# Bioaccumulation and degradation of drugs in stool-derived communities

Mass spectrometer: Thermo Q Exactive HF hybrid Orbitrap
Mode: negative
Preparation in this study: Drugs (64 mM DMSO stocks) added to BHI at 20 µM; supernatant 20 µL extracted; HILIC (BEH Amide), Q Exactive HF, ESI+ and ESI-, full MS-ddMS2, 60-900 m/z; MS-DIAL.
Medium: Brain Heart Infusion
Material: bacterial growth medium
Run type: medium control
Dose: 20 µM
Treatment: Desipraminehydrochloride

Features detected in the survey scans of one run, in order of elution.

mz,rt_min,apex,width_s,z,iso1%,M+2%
332.125,0.73,2.7e5,6,-,-,-
254.013,0.73,2.2e5,3,-,-,-
362.157,0.73,1.7e5,6,-,-,-
171.007,0.73,1.4e5,2,-,-,-
125.035,0.74,5.4e5,5,-,-,-
175.097,0.74,4.4e5,3,-,-,-
184.097,0.74,4.1e5,4,-,-,-
286.120,0.74,2.5e5,6,-,-,-
249.098,0.74,1.8e5,3,-,-,-
268.060,0.75,3.7e5,3,-,-,-
183.036,0.75,8.7e5,2,-,-,-
250.072,0.75,7.6e5,5,1,13,-
71.013,0.75,4.9e5,4,-,-,-
155.011,0.75,4.3e5,4,-,-,-
152.035,0.75,3.4e5,5,-,-,-
147.026,0.75,3.3e5,5,-,-,-
342.172,0.75,2.3e5,4,-,-,-
170.045,0.75,2.3e5,4,-,-,-
289.141,0.75,2.0e5,7,-,-,-
157.008,0.75,1.3e5,5,-,-,-
385.189,0.75,1.3e5,9,-,-,-
119.034,0.76,1.3e6,4,-,-,-
246.067,0.76,7.1e5,3,-,-,-
245.093,0.76,5.7e5,3,-,-,-
303.125,0.76,4.1e5,3,-,-,-
277.184,0.76,2.7e5,5,-,-,-
317.078,0.76,1.5e5,3,-,-,-
199.108,0.76,1.3e5,6,-,-,-
180.066,0.77,1.2e6,23,-,-,-
94.994,0.77,1.0e6,3,-,-,-
111.019,0.77,7.5e5,3,-,-,-
290.034,0.77,4.1e5,6,-,-,-
216.930,0.77,4.1e5,3,-,-,-
243.099,0.77,4.0e5,8,-,-,-
159.007,0.77,2.6e5,8,-,-,-
386.197,0.77,2.0e5,6,-,-,-
145.031,0.77,1.9e5,4,-,-,-
305.216,0.77,1.5e5,5,-,-,-
429.183,0.77,1.3e5,2,-,-,-
250.109,0.78,8.4e5,5,1,14,-
87.044,0.78,8.1e5,3,-,-,-
132.867,0.78,2.4e5,7,-,-,-
91.054,0.78,2.0e5,5,-,-,-
230.960,0.78,1.9e5,2,-,-,-
317.006,0.78,1.3e5,3,-,-,-
174.077,0.78,1.5e6,2,-,-,-
253.002,0.78,1.4e6,3,-,-,-
208.061,0.78,3.9e5,6,-,-,-
173.056,0.78,2.9e5,2,-,-,-
185.089,0.78,2.9e5,4,-,-,-
303.084,0.78,2.5e5,7,-,-,-
345.135,0.78,1.6e5,5,-,-,-
134.865,0.78,1.6e5,7,-,-,-
213.022,0.78,1.3e5,5,-,-,-
185.086,0.79,6.1e5,5,-,-,-
411.103,0.79,3.4e5,3,-,-,-
358.168,0.79,3.4e5,2,-,-,-
496.283,0.79,3.1e5,4,-,-,-
237.041,0.79,2.8e5,3,-,-,-
317.125,0.79,2.8e5,3,-,-,-
240.088,0.79,2.3e5,5,-,-,-
246.078,0.79,2.3e5,8,-,-,-
214.072,0.79,2.2e5,9,-,-,-
181.061,0.79,1.9e5,9,-,-,-
213.124,0.79,1.5e5,4,-,-,-
376.157,0.80,9.9e5,3,1,26,-
389.154,0.80,7.8e5,4,1,21,-
255.135,0.80,6.8e5,4,-,-,-
329.013,0.80,6.1e5,5,-,-,-
153.041,0.80,6.0e5,3,-,-,-
201.088,0.80,5.6e5,5,-,-,-
232.119,0.80,5.3e5,3,-,-,-
325.141,0.80,3.9e5,3,-,-,-
195.077,0.80,3.4e5,4,-,-,-
283.008,0.80,3.4e5,4,-,-,-
467.097,0.80,3.1e5,3,-,-,-
420.182,0.80,2.3e5,5,-,-,-
245.049,0.80,1.9e5,2,-,-,-
179.038,0.80,1.8e5,5,-,-,-
169.017,0.80,1.7e5,6,-,-,-
315.156,0.80,1.4e5,7,-,-,-
309.102,0.80,1.4e6,3,1,14,-
219.059,0.80,5.4e5,4,-,-,-
362.141,0.80,4.4e5,2,1,39,-
156.030,0.80,4.0e5,2,-,-,-
227.089,0.80,3.7e5,3,-,-,-
197.056,0.80,3.5e5,3,-,-,-
491.251,0.80,3.1e5,4,-,-,-
184.080,0.80,3.0e5,4,-,-,-
439.257,0.80,2.2e5,5,-,-,-
221.056,0.80,2.1e5,3,-,-,-
154.050,0.80,2.0e5,8,-,-,-
179.034,0.80,1.6e5,5,-,-,-
272.114,0.80,1.5e5,7,-,-,-
285.182,0.80,1.5e5,5,-,-,-
94.029,0.80,1.4e5,2,-,-,-
84.950,0.81,1.2e6,7,-,-,-
301.141,0.81,1.1e6,5,1,14,-
374.144,0.81,9.2e5,4,1,24,-
251.070,0.81,5.7e5,6,-,-,-
138.055,0.81,4.2e5,10,-,-,-
366.166,0.81,3.8e5,4,-,-,-
324.011,0.81,3.6e5,4,-,-,-
297.075,0.81,3.3e5,4,-,-,-
113.006,0.81,3.0e5,14,-,-,-
127.000,0.81,3.0e5,9,-,-,-
509.209,0.81,2.9e5,3,-,-,-
266.115,0.81,2.9e5,3,-,-,-
157.050,0.81,2.8e5,2,-,-,-
233.012,0.81,2.7e5,4,-,-,-
441.168,0.81,2.7e5,4,-,-,-
157.014,0.81,2.7e5,4,-,-,-
370.016,0.81,2.6e5,4,1,41,-
183.780,0.81,2.5e5,4,-,-,-
184.079,0.81,2.3e5,7,-,-,-
190.101,0.81,1.9e5,5,-,-,-
260.078,0.81,1.9e5,5,-,-,-
394.198,0.81,1.9e5,5,-,-,-
289.121,0.81,1.9e5,11,-,-,-
187.061,0.81,1.8e5,6,-,-,-
103.003,0.81,1.8e5,5,-,-,-
218.997,0.81,1.3e5,5,-,-,-
216.088,0.82,1.5e6,7,1,13,-
342.204,0.82,1.4e6,6,1,18,-
480.172,0.82,1.1e6,3,1,20,-
151.006,0.82,8.3e5,5,-,-,-
331.156,0.82,7.3e5,3,-,-,-
112.016,0.82,6.9e5,3,-,-,-
295.110,0.82,6.3e5,3,-,-,-
328.156,0.82,4.9e5,3,-,-,-
148.043,0.82,3.9e5,9,-,-,-
145.050,0.82,3.8e5,4,-,-,-
271.167,0.82,3.8e5,3,-,-,-
248.060,0.82,3.6e5,5,-,-,-
413.209,0.82,3.1e5,4,-,-,-
232.028,0.82,2.9e5,3,-,-,-
410.210,0.82,2.6e5,2,-,-,-
372.182,0.82,2.4e5,3,-,-,-
427.225,0.82,2.4e5,3,-,-,-
354.082,0.82,2.4e5,3,-,-,-
316.120,0.82,2.1e5,4,-,-,-
229.083,0.82,2.0e5,5,-,-,-
415.168,0.82,1.8e5,2,-,-,-
297.109,0.82,1.7e5,5,-,-,-
311.125,0.82,1.7e5,7,-,-,-
100.003,0.82,1.7e5,8,-,-,-
165.989,0.82,1.5e5,3,-,-,-
110.691,0.82,1.5e5,3,-,-,-
162.982,0.82,1.4e5,10,-,-,-
228.088,0.82,1.4e5,11,-,-,-
343.151,0.82,1.4e5,4,-,-,-
305.151,0.82,1.3e5,6,-,-,-
204.993,0.82,1.3e5,19,-,-,-
293.055,0.82,1.3e5,5,-,-,-
425.209,0.82,6.4e5,4,-,-,-
189.040,0.82,3.6e5,5,-,-,-
256.950,0.82,2.7e5,4,-,-,-
269.151,0.82,2.4e5,8,-,-,-
171.029,0.82,2.1e5,5,-,-,-
274.130,0.82,1.7e5,11,-,-,-
72.775,0.82,1.6e5,4,-,-,-
281.115,0.82,1.5e5,5,-,-,-
285.146,0.82,1.3e5,12,-,-,-
283.130,0.83,8.3e5,6,-,-,-
243.135,0.83,7.0e5,5,-,-,-
194.045,0.83,5.8e5,4,-,-,-
357.167,0.83,4.3e5,6,-,-,-
246.991,0.83,3.6e5,2,-,-,-
424.225,0.83,3.2e5,3,-,-,-
257.078,0.83,2.9e5,5,-,-,-
172.991,0.83,2.1e5,4,-,-,-
267.010,0.83,1.6e5,16,-,-,-
282.019,0.83,1.4e5,2,-,-,-
335.127,0.83,1.4e5,10,-,-,-
229.119,0.84,1.4e6,7,1,14,-
231.077,0.84,1.2e6,4,1,14,-
425.173,0.84,5.8e5,3,-,-,-
173.062,0.84,4.2e5,5,-,-,-
200.056,0.84,4.1e5,3,-,-,-
288.109,0.84,3.4e5,6,-,-,-
149.024,0.84,3.0e5,3,-,-,-
102.019,0.84,2.9e5,6,-,-,-
334.056,0.84,2.8e5,5,-,-,-
444.156,0.84,2.7e5,2,-,-,-
217.065,0.84,2.7e5,4,-,-,-
135.010,0.84,2.6e5,6,-,-,-
119.036,0.84,2.5e5,3,-,-,-
487.144,0.84,2.2e5,3,-,-,-
304.048,0.84,2.1e5,4,-,-,-
230.067,0.84,1.9e5,5,-,-,-
139.051,0.84,1.9e5,6,-,-,-
215.053,0.84,1.9e5,2,-,-,-
80.964,0.84,1.8e5,7,-,-,-
72.774,0.84,1.6e5,4,-,-,-
446.292,0.84,1.5e5,5,-,-,-
359.078,0.84,1.4e5,5,-,-,-
239.104,0.84,1.3e5,8,-,-,-
275.125,0.84,1.3e5,3,-,-,-
389.052,0.84,6.5e5,5,-,-,-
254.067,0.84,5.4e5,4,-,-,-
